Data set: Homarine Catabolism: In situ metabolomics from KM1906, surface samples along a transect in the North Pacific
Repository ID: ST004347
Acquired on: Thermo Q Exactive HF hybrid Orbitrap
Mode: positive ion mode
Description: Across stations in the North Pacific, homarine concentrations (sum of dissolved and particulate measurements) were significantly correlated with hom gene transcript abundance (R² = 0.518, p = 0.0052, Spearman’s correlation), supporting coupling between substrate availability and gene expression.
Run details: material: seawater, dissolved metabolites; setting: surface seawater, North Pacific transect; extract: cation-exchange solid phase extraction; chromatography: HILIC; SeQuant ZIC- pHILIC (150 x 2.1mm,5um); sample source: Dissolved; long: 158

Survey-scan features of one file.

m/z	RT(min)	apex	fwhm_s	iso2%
241.003	19.08	1.6e4	8	-
276.921	19.10	2.2e4	16	-
197.154	19.10	1.7e4	22	-
198.001	19.10	1.7e4	9	-
136.076	19.10	1.6e4	24	-
130.065	19.10	1.6e4	8	-
143.011	19.10	1.5e4	49	-
144.081	19.11	2.2e4	17	-
334.090	19.11	2.1e4	104	-
124.040	19.11	1.9e4	37	-
84.045	19.11	1.8e4	32	-
229.199	19.11	1.6e4	8	-
72.045	19.11	1.6e4	17	-
369.135	19.11	1.5e4	8	-
198.944	19.13	1.6e4	34	-
157.122	19.14	1.9e4	11	-
421.873	19.14	1.6e4	7	-
316.188	19.16	2.0e4	46	-
84.081	19.16	1.6e4	18	-
134.096	19.16	1.5e4	12	-
397.916	19.17	3.2e4	63	-
340.268	19.17	2.0e4	15	-
206.140	19.17	1.9e4	14	-
111.117	19.17	1.8e4	100	-
230.175	19.17	1.7e4	111	-
100.051	19.17	1.6e4	23	-
249.185	19.17	1.5e4	19	-
77.039	19.19	4.8e4	51	-
82.066	19.19	1.7e4	18	-
294.952	19.20	5.1e4	235	-
60.058	19.20	2.1e4	20	-
300.928	19.20	1.9e4	48	-
312.041	19.20	1.7e4	26	-
140.021	19.22	3.2e4	88	-
318.900	19.22	2.0e4	22	-
227.278	19.22	1.9e4	62	-
178.123	19.22	1.8e4	13	-
423.869	19.22	1.7e4	20	-
166.050	19.23	1.6e4	13	-
381.880	19.23	1.5e4	16	-
129.091	19.25	1.9e4	133	-
130.958	19.25	1.6e4	7	-
126.092	19.25	1.6e4	7	-
156.077	19.27	1.6e4	82	-
236.909	19.27	1.5e4	9	-
94.066	19.28	7.6e4	266	-
124.041	19.28	2.2e4	32	-
71.050	19.28	1.9e4	107	-
383.877	19.28	1.8e4	18	-
104.107	19.28	1.7e4	54	-
412.889	19.28	1.6e4	31	-
182.027	19.28	1.5e4	18	-
141.113	19.30	2.8e4	33	-
298.902	19.30	1.8e4	31	-
139.050	19.30	1.7e4	18	-
119.086	19.31	1.5e4	13	-
322.867	19.33	1.8e4	34	-
276.921	19.34	1.6e4	33	-
479.863	19.36	2.2e4	104	-
274.937	19.36	1.8e4	58	-
101.080	19.39	1.6e4	29	-
144.081	19.39	1.5e4	17	-
139.075	19.41	2.1e4	221	-
124.041	19.42	2.0e4	19	-
337.899	19.42	1.5e4	7	-
183.102	19.44	2.1e4	134	-
265.177	19.45	1.9e4	36	-
176.962	19.45	1.8e4	76	-
130.958	19.47	1.7e4	41	-
216.160	19.48	1.8e4	61	-
506.852	19.48	1.7e4	51	-
198.149	19.50	2.1e4	126	-
182.165	19.50	1.8e4	38	-
198.950	19.51	1.7e4	43	-
211.170	19.53	1.6e4	51	-
206.140	19.55	1.7e4	5	-
136.076	19.58	2.0e4	146	-
143.011	19.58	1.6e4	6	-
107.967	19.59	2.0e4	134	-
473.898	19.61	2.0e4	12	-
352.909	19.61	1.7e4	16	-
261.121	19.62	2.0e4	150	-
227.278	19.62	1.8e4	12	-
60.058	19.62	1.7e4	23	-
302.882	19.64	1.6e4	31	-
234.077	19.65	7.3e4	240	-
141.051	19.65	4.9e4	99	-
232.114	19.65	1.5e4	9	-
340.268	19.67	1.8e4	55	-
109.065	19.70	2.1e4	50	-
404.859	19.70	1.9e4	50	-
234.116	19.70	1.6e4	31	-
496.872	19.70	1.5e4	6	-
213.185	19.70	1.5e4	8	-
381.880	19.72	1.6e4	24	-
300.977	19.73	1.5e4	14	-
96.958	19.76	9.2e4	101	-
98.061	19.76	2.2e4	17	-
72.045	19.76	1.5e4	7	-
208.934	19.78	3.7e4	97	-
261.143	19.78	2.1e4	68	-
123.081	19.78	1.9e4	33	-
230.140	19.80	1.9e4	42	-
119.062	19.80	1.8e4	11	-
378.862	19.81	2.6e4	11	-
178.903	19.81	1.6e4	33	-
105.070	19.83	1.7e4	9	-
312.041	19.83	1.6e4	17	-
370.982	19.84	2.0e4	90	-
227.201	19.84	1.9e4	27	-
121.101	19.84	1.7e4	128	-
353.906	19.86	1.6e4	27	-
111.092	19.87	9.6e4	54	-
356.280	19.87	1.7e4	21	-
212.165	19.90	1.8e4	31	-
227.280	19.90	1.8e4	12	-
185.154	19.92	1.9e4	83	-
60.058	19.92	1.6e4	13	-
552.871	19.95	1.9e4	62	-
67.042	19.97	1.7e4	47	-
344.892	19.98	2.2e4	153	-
279.915	19.98	2.1e4	24	-
311.945	19.98	1.7e4	118	-
116.002	20.00	4.4e4	239	-
358.919	20.00	1.6e4	11	-
156.077	20.00	1.5e4	30	-
214.984	20.03	2.0e4	73	-
230.916	20.04	3.0e4	107	-
265.177	20.04	1.9e4	62	-
202.144	20.06	2.1e4	13	-
227.278	20.06	1.8e4	31	-
72.045	20.06	1.6e4	8	-
188.948	20.06	1.5e4	26	-
129.091	20.07	1.9e4	10	-
323.910	20.11	1.6e4	10	-
143.011	20.12	1.6e4	52	-
335.978	20.14	1.7e4	47	-
176.962	20.15	2.0e4	20	-
157.086	20.15	1.5e4	44	-
506.852	20.17	2.1e4	30	-
362.929	20.18	1.6e4	20	-
210.930	20.20	1.9e4	97	-
379.901	20.20	1.7e4	19	-
178.123	20.21	2.0e4	47	-
358.919	20.21	1.6e4	7	-
123.081	20.21	1.6e4	25	-
198.944	20.23	1.5e4	48	-
111.039	20.23	1.5e4	10	-
139.988	20.25	2.6e4	102	-
276.921	20.25	2.0e4	13	-
233.122	20.25	1.6e4	12	-
101.985	20.26	1.5e4	31	-
199.169	20.28	3.5e4	315	-
100.025	20.28	1.6e4	64	-
77.039	20.29	5.1e4	53	-
340.882	20.29	1.9e4	44	-
392.960	20.29	1.8e4	49	-
356.280	20.29	1.7e4	7	-
195.088	20.29	1.6e4	63	-
127.112	20.31	2.4e4	49	-
496.872	20.31	1.6e4	10	-
412.889	20.31	1.5e4	32	-
280.900	20.32	2.7e4	159	-
211.097	20.32	2.6e4	40	-
236.113	20.34	5.8e4	405	-
181.122	20.34	3.4e4	138	-
462.147	20.34	2.5e4	9	-
416.373	20.34	1.5e4	17	-
111.039	20.35	1.5e4	9	-
119.062	20.39	1.5e4	8	-
164.921	20.40	8.0e4	4	-
156.991	20.40	4.3e4	6	-
157.122	20.40	1.8e4	95	-
174.113	20.40	1.7e4	15	-
232.114	20.40	1.6e4	26	-
169.086	20.42	2.1e4	28	-
164.971	20.42	1.8e4	81	-
404.859	20.42	1.7e4	20	-
96.081	20.43	7.9e4	198	-
182.165	20.43	2.2e4	18	-
82.014	20.43	1.6e4	9	-
200.968	20.45	2.1e4	130	-
143.154	20.45	1.8e4	27	-
214.906	20.46	2.1e4	153	-
224.100	20.46	1.5e4	28	-
218.936	20.48	8.5e4	236	-
298.902	20.48	2.2e4	78	-
252.928	20.48	1.6e4	6	-
335.978	20.49	1.9e4	35	-
216.159	20.49	1.8e4	30	-
398.913	20.51	1.9e4	35	-
126.053	20.51	1.6e4	7	-
303.903	20.51	1.6e4	20	-
322.867	20.51	1.6e4	22	-
72.045	20.53	2.0e4	12	-
230.140	20.54	1.5e4	52	-
124.041	20.56	2.5e4	35	-
227.281	20.56	2.0e4	37	-
457.879	20.57	2.5e4	7	-
184.920	20.57	2.2e4	45	-
313.996	20.57	1.8e4	39	-
179.010	20.57	1.7e4	11	-
125.090	20.65	1.8e4	49	-
312.041	20.65	1.6e4	22	-
129.077	20.67	3.6e4	70	-
171.959	20.67	1.9e4	119	-
447.347	20.67	1.7e4	14	-
178.123	20.67	1.6e4	30	-
304.248	20.68	2.4e4	21	-
240.142	20.68	1.7e4	52	-
157.086	20.68	1.6e4	14	-
273.127	20.70	8.8e4	4	-
89.108	20.70	6.2e4	179	-
142.939	20.70	6.2e4	6	-
226.180	20.70	6.1e4	623	-
324.077	20.70	5.7e4	5	-
156.991	20.70	5.0e4	5	-
89.035	20.70	4.6e4	36	-
73.077	20.70	4.6e4	5	-
102.067	20.70	4.3e4	4	-
395.920	20.70	3.7e4	32	-
246.099	20.70	3.5e4	44	-
91.051	20.70	3.3e4	53	-
167.154	20.70	3.1e4	8	-
117.066	20.70	3.1e4	12	-
101.035	20.70	2.9e4	23	-
304.937	20.70	2.5e4	194	-
234.134	20.70	2.4e4	60	-
104.107	20.70	2.4e4	19	-
153.077	20.70	2.4e4	84	-
152.128	20.70	2.3e4	39	-
100.051	20.70	2.2e4	75	-
202.144	20.70	2.0e4	87	-
195.088	20.70	1.9e4	70	-
141.139	20.70	1.8e4	74	-
129.066	20.70	1.8e4	9	-
156.077	20.70	1.7e4	21	-
300.928	20.70	1.7e4	35	-
202.180	20.70	1.6e4	5	-
125.108	20.70	1.6e4	20	-
274.894	20.71	4.4e4	29	-
244.933	20.71	3.5e4	13	-
198.944	20.71	2.2e4	25	-
380.859	20.71	1.9e4	79	-
234.116	20.71	1.8e4	41	-
212.212	20.71	1.6e4	7	-
401.887	20.73	4.7e4	220	-
318.939	20.73	4.1e4	43	-
482.837	20.73	2.3e4	33	-
213.278	20.73	2.0e4	140	-
475.893	20.73	1.8e4	16	-
322.867	20.73	1.7e4	26	-
456.883	20.73	1.6e4	28	-
197.154	20.73	1.5e4	44	-
315.921	20.74	3.7e4	96	-
123.117	20.74	3.3e4	156	-
236.898	20.74	2.0e4	24	-
128.082	20.77	1.7e4	73	-
276.921	20.77	1.6e4	18	-
358.919	20.77	1.6e4	26	-
280.163	20.79	1.7e4	13	-
151.097	20.79	1.7e4	31	-
275.928	20.81	3.4e4	167	-
412.889	20.81	1.8e4	37	-
340.268	20.81	1.7e4	37	-
453.881	20.81	1.7e4	20	-
120.024	20.82	1.9e4	91	-
374.856	20.82	1.8e4	16	-
404.859	20.82	1.7e4	19	-
217.950	20.84	2.7e4	42	-
176.962	20.84	2.1e4	65	-
149.117	20.84	1.8e4	23	-
156.138	20.84	1.8e4	31	-
143.011	20.84	1.7e4	78	-
236.909	20.84	1.6e4	14	-
220.925	20.85	8.2e4	221	-
141.051	20.85	5.5e4	65	-
150.027	20.85	3.2e4	84	-
398.914	20.85	2.1e4	11	-
218.984	20.85	2.0e4	120	-
473.897	20.85	1.8e4	17	-
362.929	20.85	1.7e4	34	-
165.091	20.85	1.5e4	20	-
422.870	20.87	5.5e4	90	-
382.877	20.87	4.9e4	188	-
462.147	20.87	2.1e4	41	-
173.081	20.87	1.8e4	25	-
323.910	20.87	1.7e4	10	-
121.101	20.87	1.7e4	7	-
496.872	20.87	1.6e4	54	-
379.901	20.87	1.6e4	19	-
113.096	20.87	1.5e4	30	-
99.045	20.87	1.5e4	25	-
100.040	20.88	2.0e4	151	-
316.954	20.91	2.0e4	21	-
198.950	20.91	1.7e4	22	-
177.055	20.93	6.8e4	557	-
77.039	20.93	5.9e4	52	-
89.060	20.93	2.2e4	95	-
71.050	20.95	2.0e4	72	-
70.041	20.95	1.7e4	17	-
159.022	20.95	1.7e4	17	-
179.064	20.95	1.6e4	60	-
108.045	20.95	1.6e4	32	-
353.906	20.95	1.5e4	11	-
421.873	20.96	1.9e4	33	-
124.040	20.96	1.8e4	25	-
227.276	20.96	1.8e4	24	-
130.933	20.96	1.5e4	34	-
346.982	20.98	2.2e4	78	-
216.160	20.98	2.0e4	63	-
69.045	20.98	1.9e4	11	-
399.028	20.98	1.6e4	23	-
140.107	20.98	1.6e4	24	-
156.991	21.01	1.9e4	24	-
164.971	21.01	1.7e4	6	-
86.097	21.01	1.6e4	14	-
502.881	21.02	2.5e4	52	-
373.946	21.02	1.9e4	48	-
100.025	21.02	1.6e4	40	-
334.090	21.02	1.6e4	17	-
111.081	21.04	2.5e4	46	-
232.114	21.04	1.9e4	22	-
67.042	21.05	1.7e4	11	-
153.128	21.13	1.7e4	69	-
165.068	21.13	1.6e4	6	-
125.060	21.13	1.6e4	21	-
103.087	21.15	2.8e4	17	-
198.001	21.15	2.3e4	38	-
209.154	21.15	1.7e4	52	-
265.177	21.15	1.7e4	64	-
200.128	21.15	1.6e4	10	-
336.860	21.16	2.2e4	24	-
101.080	21.16	1.5e4	21	-
351.938	21.18	4.0e4	114	-
259.916	21.18	2.2e4	14	-
130.061	21.18	2.1e4	109	-
227.278	21.18	1.9e4	13	-
123.081	21.18	1.7e4	18	-
195.138	21.18	1.7e4	18	-
102.034	21.18	1.7e4	10	-
128.144	21.18	1.6e4	10	-
122.007	21.21	5.3e4	184	-
414.837	21.21	2.0e4	17	-
181.939	21.22	3.5e4	20	-
120.972	21.24	4.8e4	169	-
440.906	21.24	1.5e4	18	-
229.073	21.25	7.7e4	295	-
149.060	21.25	7.0e4	184	-
447.347	21.25	2.3e4	14	-
232.114	21.25	2.0e4	31	-
157.086	21.25	1.9e4	35	-
166.065	21.25	1.8e4	212	-
99.081	21.25	1.7e4	14	-
128.082	21.25	1.6e4	40	-
128.071	21.25	1.6e4	28	-
157.029	21.27	3.8e4	75	-
124.041	21.27	2.0e4	28	-
186.149	21.27	2.0e4	102	-
125.091	21.27	1.9e4	33	-
111.117	21.27	1.9e4	16	-
353.906	21.27	1.6e4	17	-
506.853	21.29	2.0e4	17	-
380.859	21.30	2.1e4	35	-
322.867	21.33	1.6e4	16	-
346.883	21.33	1.5e4	11	-
482.837	21.35	1.9e4	14	-
111.039	21.38	1.6e4	9	-
121.101	21.39	1.9e4	60	-
420.332	21.39	1.8e4	52	-
438.843	21.43	2.9e4	38	-
302.882	21.43	1.8e4	57	-
151.097	21.46	1.9e4	54	-
143.154	21.46	1.5e4	42	-
137.096	21.47	1.5e4	19	-
158.118	21.49	1.6e4	35	-
492.324	21.49	1.6e4	52	-
219.048	21.52	7.2e4	30	-
252.046	21.52	4.5e4	30	-
107.061	21.52	3.2e4	7	-
148.112	21.52	2.9e4	8	-
86.097	21.52	2.8e4	13	-
122.060	21.52	2.7e4	28	-
108.045	21.52	2.5e4	8	-
496.872	21.52	2.3e4	19	-
144.081	21.52	2.2e4	26	-
178.123	21.52	1.8e4	62	-
233.122	21.52	1.7e4	35	-
97.040	21.54	7.7e4	13	-
226.053	21.54	6.7e4	101	-
159.022	21.54	6.5e4	5	-
96.056	21.54	6.3e4	18	-
120.056	21.54	6.2e4	7	-
110.072	21.54	6.0e4	35	-
85.051	21.54	5.6e4	14	-
123.056	21.54	5.5e4	9	-
111.056	21.54	5.4e4	35	-
277.098	21.54	5.2e4	16	-
137.057	21.54	4.6e4	7	-
127.073	21.54	3.3e4	16	-
